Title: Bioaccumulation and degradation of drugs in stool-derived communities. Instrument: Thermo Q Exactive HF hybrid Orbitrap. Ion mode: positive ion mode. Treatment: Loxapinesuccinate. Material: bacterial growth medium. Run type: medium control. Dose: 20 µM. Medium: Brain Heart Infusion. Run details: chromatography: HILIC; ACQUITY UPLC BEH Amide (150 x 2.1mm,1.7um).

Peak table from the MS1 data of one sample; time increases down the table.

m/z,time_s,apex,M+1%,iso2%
114.8930,137,1.3e6,-,-
96.3098,137,1.1e6,-,-
269.1261,137,1.1e6,-,-
96.3117,137,7.8e5,-,-
535.0888,137,6.9e5,-,-
104.0626,137,6.1e5,-,-
167.0832,137,4.7e6,-,-
210.1286,137,3.9e6,-,-
146.0601,137,3.6e6,-,-
144.0810,137,3.3e6,-,-
91.0546,137,3.0e6,-,-
159.0918,137,2.8e6,-,-
190.0862,137,1.7e6,-,-
354.9416,137,1.4e6,-,-
206.0947,137,1.4e6,-,-
121.0780,137,1.3e6,-,-
93.0702,137,1.1e6,-,-
170.0600,137,8.4e5,-,-
256.0519,137,5.0e5,-,-
484.0440,138,3.1e6,-,-
457.1964,138,3.0e6,-,-
664.1911,138,2.6e6,-,-
145.1084,138,2.3e6,-,-
130.0652,138,2.3e6,-,-
315.1816,138,1.8e6,-,-
591.2901,138,1.7e6,32,-
353.1376,138,1.7e6,-,-
315.9303,138,1.6e6,-,-
166.6877,138,1.2e6,-,-
165.4880,138,1.2e6,-,-
207.1129,138,1.2e6,-,-
119.0732,138,1.0e6,-,-
537.1546,138,8.0e5,-,-
240.1455,138,7.3e5,-,-
202.1227,138,5.5e5,-,-
112.8960,138,3.8e6,-,-
282.0487,138,3.4e6,-,-
528.9949,138,2.7e6,-,-
244.0930,138,1.6e6,-,-
112.0508,138,1.3e6,-,-
545.1174,138,1.2e6,-,-
327.9575,138,1.1e6,-,-
554.3382,138,8.8e5,-,-
317.9286,138,8.0e5,-,-
500.2025,138,6.2e5,-,-
400.2635,138,5.7e5,-,-
411.0486,138,4.3e6,-,-
409.9207,138,4.3e6,-,-
290.8473,138,4.0e6,-,-
252.0456,138,3.5e6,-,-
206.8859,138,2.9e6,-,-
433.2446,138,2.4e6,-,-
124.9227,138,1.8e6,-,-
331.1168,138,1.7e6,-,-
404.1349,138,1.6e6,-,-
471.2007,138,1.5e6,-,-
437.2160,138,1.4e6,-,-
117.1024,138,1.2e6,-,-
131.1180,139,4.9e6,18,-
293.9732,139,1.7e6,-,-
465.1752,139,1.7e6,-,-
302.1500,139,1.5e6,-,-
114.0916,139,1.4e6,-,-
201.0888,139,1.1e6,-,-
488.0963,139,9.0e5,-,-
208.8841,139,8.1e5,-,-
375.9366,139,4.0e6,-,-
132.5282,139,2.7e6,-,-
131.6778,139,2.6e6,-,-
399.2602,139,2.3e6,-,-
461.0258,139,1.7e6,-,-
345.1843,139,1.4e6,-,-
301.0951,139,1.3e6,-,-
249.1269,139,9.6e5,-,-
379.0625,139,9.2e5,-,-
602.3656,139,8.2e5,-,-
294.2277,139,6.2e5,-,-
173.1286,139,3.0e6,-,-
427.2190,139,2.2e6,-,-
459.8979,139,1.3e6,-,-
377.9347,139,1.2e6,-,-
558.3133,139,1.1e6,-,-
292.8455,139,1.1e6,-,-
442.2664,139,6.7e5,-,-
75.0322,139,6.0e5,-,-
333.2417,139,4.0e5,-,-
265.1119,140,4.0e6,-,-
86.0936,140,3.6e6,-,-
524.3080,140,2.5e6,29,-
86.1111,140,2.3e6,-,-
242.1613,140,2.1e6,-,-
195.1605,140,2.1e6,-,-
553.3348,140,1.9e6,-,-
431.2322,140,1.5e6,-,-
469.1886,140,1.2e6,-,-
86.0925,140,1.1e6,-,-
441.2350,140,8.0e5,-,-
391.2075,140,7.4e5,-,-
114.0664,140,4.7e5,-,-
73.0292,140,3.9e5,-,-
